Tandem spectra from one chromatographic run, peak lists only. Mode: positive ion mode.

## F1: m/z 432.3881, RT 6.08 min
163.1746: 0.164; 164.1015: 0.156; 173.1268: 0.299;
174.1151: 0.379; 175.0364: 0.200; 176.1472: 0.152;
209.2254: 0.202; 210.1392: 0.136; 227.0812: 0.243;
228.1694: 0.517; 229.1399: 0.373; 244.2549: 0.508;
244.9477: 1.000; 342.9625: 0.176; 344.0083: 0.288;
386.9640: 0.177; 415.2220: 0.141; 417.3277: 0.156

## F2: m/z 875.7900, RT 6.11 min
575.5222: 0.477; 576.4512: 0.575; 577.4753: 0.250;
578.6068: 0.310; 601.6056: 0.368; 602.5209: 0.598;
603.4724: 0.120; 604.4785: 0.214; 816.5027: 0.031;
840.7597: 0.092; 857.8257: 0.038; 858.7004: 1.000

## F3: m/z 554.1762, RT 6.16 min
184.0873: 0.297; 185.1295: 0.068; 327.2622: 0.031;
493.2831: 0.059; 535.3241: 1.000; 536.4301: 0.196;
537.2126: 0.404

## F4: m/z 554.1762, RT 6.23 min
184.0811: 0.238; 185.1752: 0.048; 327.1166: 0.038;
493.1031: 0.041; 535.3380: 1.000; 536.3783: 0.114;
537.2070: 0.368

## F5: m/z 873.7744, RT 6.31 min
573.3939: 0.090; 574.5038: 0.170; 576.4001: 0.138;
578.5054: 0.051; 599.6373: 0.092; 600.5415: 0.137;
601.5463: 0.093; 602.4005: 0.107; 856.7208: 1.000

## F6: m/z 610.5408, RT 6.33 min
221.1452: 0.035; 267.0443: 0.059; 281.0143: 0.112;
313.2936: 0.087; 337.3223: 0.069; 354.9995: 1.000;
370.8841: 0.047; 552.3381: 0.034; 575.4100: 0.132;
592.1813: 0.047; 592.7211: 0.040; 593.3331: 0.043

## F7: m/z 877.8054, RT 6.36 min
576.4904: 0.044; 577.4409: 0.573; 578.4260: 1.000;
579.5433: 0.047; 603.4407: 0.347; 604.4410: 0.621;
860.7360: 0.261

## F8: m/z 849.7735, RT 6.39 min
549.4071: 0.324; 550.4097: 0.501; 551.4065: 0.107;
552.5209: 0.225; 575.4464: 0.584; 576.4452: 1.000;
577.5012: 0.370; 578.4710: 0.571; 603.4325: 0.059;
604.5302: 0.099; 781.1249: 0.031; 814.7019: 0.035;
832.5781: 0.226

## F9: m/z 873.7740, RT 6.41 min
450.5388: 0.036; 574.5363: 0.076; 576.4982: 0.074;
600.6357: 0.113; 602.5193: 0.150; 604.1705: 0.042;
838.7726: 0.074; 856.5331: 1.000; 857.1427: 0.097

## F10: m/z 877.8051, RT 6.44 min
576.4451: 0.046; 577.5289: 0.554; 578.4277: 1.000;
579.5230: 0.033; 603.4752: 0.300; 604.4342: 0.729;
860.5358: 0.427

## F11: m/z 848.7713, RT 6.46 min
549.3409: 0.500; 551.4768: 0.244; 574.4940: 0.064;
575.4390: 1.000; 576.4601: 0.033; 577.4556: 0.713;
603.5270: 0.086; 831.5156: 0.137

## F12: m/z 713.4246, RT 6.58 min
411.4045: 0.040; 439.3549: 1.000; 440.2242: 0.247;
551.5358: 0.281; 552.4915: 0.051; 563.1299: 0.062;
565.6705: 0.044; 578.5984: 0.049; 645.5413: 0.062;
654.3132: 0.061; 696.1387: 0.036

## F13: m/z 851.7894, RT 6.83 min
551.4189: 0.226; 552.5244: 0.293; 577.4090: 0.495;
578.4055: 1.000; 579.4102: 0.045; 580.4742: 0.030;
834.3297: 0.088

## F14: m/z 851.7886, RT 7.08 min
550.4558: 0.034; 551.3824: 0.214; 552.5342: 0.371;
577.4079: 0.583; 578.4551: 1.000; 579.6578: 0.043;
834.6254: 0.148

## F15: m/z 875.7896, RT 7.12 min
575.4758: 0.493; 576.4654: 0.597; 577.4699: 0.148;
578.5180: 0.433; 601.4336: 0.338; 602.4370: 0.816;
603.6099: 0.153; 604.4633: 0.255; 840.5515: 0.220;
858.5380: 1.000

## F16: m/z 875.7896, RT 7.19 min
574.9742: 0.059; 575.5959: 0.368; 576.5040: 0.565;
577.4856: 0.182; 578.3741: 0.582; 601.4670: 0.291;
602.4277: 0.764; 603.5032: 0.129; 604.5375: 0.241;
840.6099: 0.111; 858.6077: 1.000

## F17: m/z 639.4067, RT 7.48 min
339.2240: 0.038; 341.2809: 0.036; 440.3751: 0.082;
453.3873: 0.147; 454.3120: 1.000; 580.0714: 0.050;
581.0756: 0.344

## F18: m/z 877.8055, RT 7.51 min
576.4260: 0.058; 577.4797: 0.592; 578.4406: 1.000;
580.4647: 0.046; 603.4520: 0.312; 604.4486: 0.603;
860.5233: 0.292

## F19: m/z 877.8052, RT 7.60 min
576.6895: 0.047; 577.5089: 0.551; 578.4423: 1.000;
603.4606: 0.373; 604.4320: 0.604; 860.5294: 0.274

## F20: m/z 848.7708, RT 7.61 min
313.3393: 0.030; 549.3855: 0.561; 551.3747: 0.273;
574.8729: 0.125; 575.4641: 1.000; 577.4256: 0.675;
603.4954: 0.087; 831.4782: 0.190

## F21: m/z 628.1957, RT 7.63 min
207.1862: 0.036; 223.1445: 0.082; 240.9493: 0.059;
327.1539: 0.212; 328.2084: 0.172; 355.2075: 0.277;
370.8928: 0.489; 427.7126: 0.072; 428.2485: 0.098;
445.0504: 0.145; 453.2782: 0.084; 465.3625: 0.372;
466.3176: 1.000; 467.3610: 0.140; 559.6957: 0.031;
592.8135: 0.296; 610.0181: 0.302; 610.6238: 0.141

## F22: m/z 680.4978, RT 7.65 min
314.1258: 0.076; 381.3784: 0.381; 383.3245: 0.391;
407.3127: 0.573; 409.3618: 0.546; 416.9620: 0.073;
463.5069: 0.067; 465.7845: 0.065; 480.2254: 0.074;
505.4523: 0.132; 575.3702: 0.218; 616.5836: 0.077;
617.1078: 0.145; 622.3344: 1.000; 634.3660: 0.130;
645.3855: 0.172; 662.6429: 0.191; 663.1976: 0.477

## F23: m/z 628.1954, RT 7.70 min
223.1095: 0.148; 327.2729: 0.216; 328.3033: 0.118;
353.2262: 0.045; 355.0988: 0.304; 371.0518: 0.347;
444.9171: 0.146; 465.3488: 0.088; 466.3225: 1.000;
467.4171: 0.144; 592.8085: 0.143; 610.5120: 0.224;
611.3224: 0.061

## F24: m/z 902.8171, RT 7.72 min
575.3817: 0.038; 601.5302: 0.105; 602.4611: 0.102;
603.4491: 1.000; 605.3907: 0.068; 629.4862: 0.070;
885.6438: 0.188

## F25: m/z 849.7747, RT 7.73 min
549.4588: 0.260; 550.4016: 0.487; 551.4797: 0.146;
552.4167: 0.260; 575.3961: 0.553; 576.4256: 1.000;
577.4371: 0.263; 578.5216: 0.571; 603.4101: 0.043;
604.5837: 0.069; 832.5922: 0.183

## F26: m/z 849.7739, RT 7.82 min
549.4260: 0.262; 550.3790: 0.557; 551.5411: 0.098;
552.3917: 0.197; 575.5059: 0.520; 576.4404: 1.000;
577.4951: 0.278; 578.4518: 0.571; 604.4174: 0.048;
832.4680: 0.262

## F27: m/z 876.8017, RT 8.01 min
575.5822: 0.041; 576.5029: 0.046; 577.4299: 1.000;
579.5591: 0.065; 602.4824: 0.045; 603.4392: 0.610;
859.6577: 0.258

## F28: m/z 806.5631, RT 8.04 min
264.1591: 0.093; 464.3683: 0.512; 481.9002: 0.108;
507.4230: 0.055; 644.1011: 0.036; 670.4579: 0.041;
788.3832: 1.000; 788.9320: 0.047; 789.6822: 0.040

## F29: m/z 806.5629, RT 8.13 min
264.2096: 0.083; 464.3250: 0.400; 482.1967: 0.128;
507.4204: 0.078; 533.2647: 0.039; 670.3836: 0.036;
788.3665: 1.000; 789.1105: 0.035

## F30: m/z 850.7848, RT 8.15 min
550.4724: 0.050; 551.4044: 0.373; 576.4419: 0.089;
577.4434: 1.000; 578.4885: 0.060; 579.5313: 0.057;
833.4681: 0.108

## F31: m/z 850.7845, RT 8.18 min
550.4514: 0.056; 551.4175: 0.376; 575.4938: 0.044;
576.4955: 0.100; 577.4714: 1.000; 578.4272: 0.065;
579.5336: 0.060; 833.4846: 0.120

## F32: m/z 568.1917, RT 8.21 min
183.9028: 0.039; 310.3557: 0.048; 311.1332: 0.037;
368.4121: 0.039; 370.9854: 0.367; 395.3089: 0.037;
491.5573: 0.052; 499.8915: 0.153; 518.6878: 1.000;
521.7868: 0.039; 522.8188: 0.053; 550.0896: 0.194;
550.6472: 0.084; 551.3057: 0.049

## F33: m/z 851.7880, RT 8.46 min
551.4524: 0.277; 552.4341: 0.321; 577.4542: 0.590;
578.4632: 1.000; 579.4134: 0.032; 834.5947: 0.122

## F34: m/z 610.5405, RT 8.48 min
221.2078: 0.044; 267.1271: 0.033; 281.1105: 0.055;
313.3140: 0.135; 337.2818: 0.062; 354.9775: 1.000;
371.0535: 0.058; 415.0595: 0.042; 453.3298: 0.032;
486.4909: 0.043; 575.5236: 0.122; 592.7295: 0.052;
593.4596: 0.082

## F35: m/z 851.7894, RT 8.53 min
551.4672: 0.235; 552.4952: 0.288; 577.5253: 0.503;
578.4418: 1.000; 579.4440: 0.034; 834.5468: 0.091

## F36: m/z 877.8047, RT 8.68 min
576.4946: 0.034; 577.4688: 0.518; 578.4611: 1.000;
580.2978: 0.036; 603.4622: 0.371; 604.5562: 0.614;
860.5610: 0.337

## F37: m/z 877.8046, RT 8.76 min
577.4568: 0.625; 578.4557: 1.000; 580.4763: 0.030;
603.4963: 0.330; 604.4559: 0.733; 860.6321: 0.362

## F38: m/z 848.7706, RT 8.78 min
549.4000: 0.531; 551.4576: 0.216; 575.3788: 1.000;
577.3822: 0.645; 603.4998: 0.082; 831.5836: 0.175

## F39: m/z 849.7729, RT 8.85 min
549.4054: 0.282; 550.3809: 0.419; 551.4799: 0.099;
552.5115: 0.135; 575.4087: 0.459; 576.4533: 1.000;
577.5202: 0.287; 578.5276: 0.526; 604.4964: 0.084;
832.4844: 0.170

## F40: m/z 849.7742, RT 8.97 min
549.4570: 0.362; 550.4026: 0.447; 551.5074: 0.127;
552.4669: 0.191; 575.4703: 0.657; 576.4146: 1.000;
577.4217: 0.267; 578.4387: 0.625; 603.5896: 0.038;
604.4594: 0.092; 814.6339: 0.041; 832.6377: 0.244

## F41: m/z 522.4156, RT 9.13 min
201.0905: 1.000; 203.2085: 0.080; 269.2713: 0.137;
287.1718: 0.430; 361.2782: 0.273; 453.8531: 0.030;
459.0763: 0.044; 487.3722: 0.218; 505.2200: 0.922

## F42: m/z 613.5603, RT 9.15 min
313.3405: 0.461; 314.2307: 0.178; 335.3539: 0.174;
339.3688: 0.447; 340.3000: 0.230; 342.3670: 0.214;
355.0156: 0.225; 356.0822: 1.000; 357.1318: 0.727;
358.0267: 0.959; 466.4467: 0.237; 476.9789: 0.188;
528.5427: 0.169; 544.9102: 0.292; 545.7297: 0.156;
569.3185: 0.124; 578.5887: 0.560; 596.0860: 0.754

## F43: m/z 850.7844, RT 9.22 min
550.4265: 0.043; 551.4065: 0.449; 575.4286: 0.043;
576.4631: 0.096; 577.4506: 1.000; 578.4966: 0.062;
579.5828: 0.067; 833.6531: 0.109

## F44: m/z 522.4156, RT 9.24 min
201.1144: 1.000; 269.2258: 0.223; 287.1856: 0.434;
361.3099: 0.177; 458.9974: 0.032; 487.3056: 0.213;
504.3649: 0.059; 505.2414: 0.831

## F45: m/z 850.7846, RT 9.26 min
550.4261: 0.040; 551.4444: 0.327; 576.4774: 0.113;
577.3988: 1.000; 578.4973: 0.082; 579.4399: 0.054;
833.4636: 0.127

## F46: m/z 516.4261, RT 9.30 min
243.2622: 0.077; 250.0437: 0.036; 378.8645: 0.052;
399.8199: 0.057; 403.3222: 0.044; 415.1093: 0.754;
447.8843: 0.460; 453.2682: 0.114; 458.1723: 0.077;
471.0167: 1.000; 471.7658: 0.048; 481.3565: 0.231;
498.0946: 0.050; 499.1384: 0.049

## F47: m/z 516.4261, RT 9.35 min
205.1280: 0.042; 243.2557: 0.200; 327.2993: 0.320;
379.7682: 0.043; 400.3495: 0.097; 415.2576: 1.000;
439.3165: 0.054; 447.8115: 0.075; 453.4536: 0.148;
458.1260: 0.045; 471.1855: 0.853; 480.5039: 0.040;
481.3783: 0.647; 498.4265: 0.126

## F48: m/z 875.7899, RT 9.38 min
575.4313: 0.315; 576.4268: 0.811; 577.4443: 0.191;
578.5272: 0.402; 601.4764: 0.400; 602.4870: 0.724;
603.5912: 0.057; 604.4979: 0.219; 840.7463: 0.091;
858.5648: 1.000

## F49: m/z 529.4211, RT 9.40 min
201.1933: 0.144; 229.0451: 0.106; 283.2263: 0.096;
328.3500: 0.434; 328.9036: 0.210; 384.0750: 0.240;
385.2187: 1.000; 392.8690: 0.105; 403.4079: 0.145;
437.3636: 0.052; 444.3998: 0.118; 460.8353: 0.770;
483.0502: 0.099; 483.9088: 0.227; 494.4642: 0.817;
510.6811: 0.198; 511.2632: 0.245; 512.3228: 0.103

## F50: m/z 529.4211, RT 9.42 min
229.0859: 0.230; 324.8182: 0.055; 329.2575: 0.636;
344.3228: 0.112; 352.2727: 0.052; 383.2043: 0.325;
384.3740: 0.211; 385.3542: 0.324; 392.8687: 0.364;
437.2199: 0.165; 460.8513: 0.840; 465.4546: 0.080;
482.7273: 0.064; 493.3297: 0.162; 494.5328: 1.000;
497.3636: 0.054; 511.6845: 0.167

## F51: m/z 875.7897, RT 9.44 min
575.3984: 0.321; 576.4401: 0.697; 577.4761: 0.187;
578.5510: 0.413; 600.9317: 0.045; 601.4500: 0.295;
602.4151: 0.847; 603.3920: 0.055; 604.0036: 0.093;
604.6097: 0.151; 840.8237: 0.176; 858.5813: 1.000

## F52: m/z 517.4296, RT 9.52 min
295.0909: 0.047; 298.1818: 0.048; 303.0789: 0.160;
327.3636: 0.762; 339.3997: 0.146; 380.9223: 0.270;
406.2727: 0.053; 415.2899: 0.514; 416.2041: 0.129;
443.1436: 0.129; 449.2727: 0.070; 454.4179: 0.119;
457.2351: 0.161; 471.0349: 0.140; 472.0976: 1.000;
482.3707: 0.460; 499.1959: 0.617; 499.8856: 0.475

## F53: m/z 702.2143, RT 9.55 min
184.1311: 1.000; 223.2254: 0.137; 240.9091: 0.074;
281.1004: 0.366; 297.0314: 0.352; 337.9091: 0.072;
354.9521: 0.193; 370.9246: 0.849; 429.0561: 0.595;
445.0642: 0.365; 546.4991: 0.261; 565.7327: 0.224;
577.4892: 0.145; 633.8589: 0.191; 640.4098: 0.226;
666.8347: 0.560; 683.6022: 0.166; 685.3314: 0.400

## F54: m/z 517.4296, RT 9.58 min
145.1824: 0.254; 213.0909: 0.053; 231.0000: 0.051;
328.0464: 0.496; 337.2915: 0.317; 348.3263: 0.107;
380.9141: 0.248; 412.7798: 0.106; 415.1818: 0.052;
416.1832: 0.188; 448.7259: 0.845; 459.0483: 0.093;
471.1818: 0.059; 472.1343: 1.000; 482.5176: 0.277;
485.5921: 0.083; 499.4073: 0.510; 501.4095: 0.098

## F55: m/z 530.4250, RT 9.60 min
257.2410: 0.728; 345.4020: 0.071; 359.0957: 0.131;
369.2270: 0.064; 394.1412: 0.268; 405.0442: 0.070;
411.3215: 0.112; 461.7111: 0.242; 462.7691: 0.065;
467.2251: 0.079; 470.1383: 0.089; 470.9561: 0.071;
485.4496: 0.275; 495.2251: 1.000; 498.5052: 0.094;
507.8663: 0.080; 512.7822: 0.367; 513.4899: 0.264

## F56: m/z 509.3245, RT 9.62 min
171.1465: 0.172; 227.0909: 0.054; 229.0909: 0.064;
255.2261: 0.179; 325.7273: 0.059; 333.9539: 0.124;
338.7273: 0.066; 365.2727: 0.063; 427.0040: 0.241;
440.8122: 0.646; 441.3182: 0.225; 446.2727: 0.066;
463.0221: 1.000; 491.2790: 0.268

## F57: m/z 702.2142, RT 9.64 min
184.1616: 0.803; 191.0994: 0.237; 207.2260: 0.176;
301.1362: 0.183; 349.3080: 0.126; 355.0897: 0.305;
371.0456: 0.478; 381.2191: 0.189; 402.9431: 0.123;
420.8743: 0.134; 426.0818: 0.234; 429.0642: 0.941;
445.0555: 1.000; 445.7652: 0.137; 633.6901: 0.191;
666.2870: 0.278; 666.8661: 0.450; 685.3242: 0.374

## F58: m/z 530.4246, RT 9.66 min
257.0140: 0.427; 330.2473: 0.233; 341.2119: 0.400;
355.2839: 0.197; 369.1561: 0.312; 369.7296: 0.171;
383.0536: 0.081; 393.9936: 0.333; 404.0745: 0.191;
431.2277: 0.069; 461.7860: 0.525; 462.8522: 0.321;
483.8527: 0.246; 485.0665: 0.277; 485.5792: 0.101;
495.3425: 1.000; 512.5598: 0.254; 513.2439: 0.216

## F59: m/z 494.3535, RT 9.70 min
327.1489: 0.162; 328.1858: 0.323; 349.2090: 0.566;
350.1879: 1.000

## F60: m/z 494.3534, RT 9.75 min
327.1822: 0.158; 328.1835: 0.296; 349.1631: 0.504;
350.1677: 1.000

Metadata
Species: Mus musculus
MS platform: LTQ-FT Thermo Scientific
Study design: Lipid droplets were isolated from hepatocytes of mice that were fed normal chow, fasted, or fed a high-fat diet. Lipidomic profiles of triacylglycerols and phospholipids were compared to see how nutritional stress changes the lipid droplet lipidome.
Run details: treatment: fed high-fat diet; genotype: wild type; material: hepatocyte lipid droplets; method: phospholipid positive mode LC-MS, FT-ICR
Title: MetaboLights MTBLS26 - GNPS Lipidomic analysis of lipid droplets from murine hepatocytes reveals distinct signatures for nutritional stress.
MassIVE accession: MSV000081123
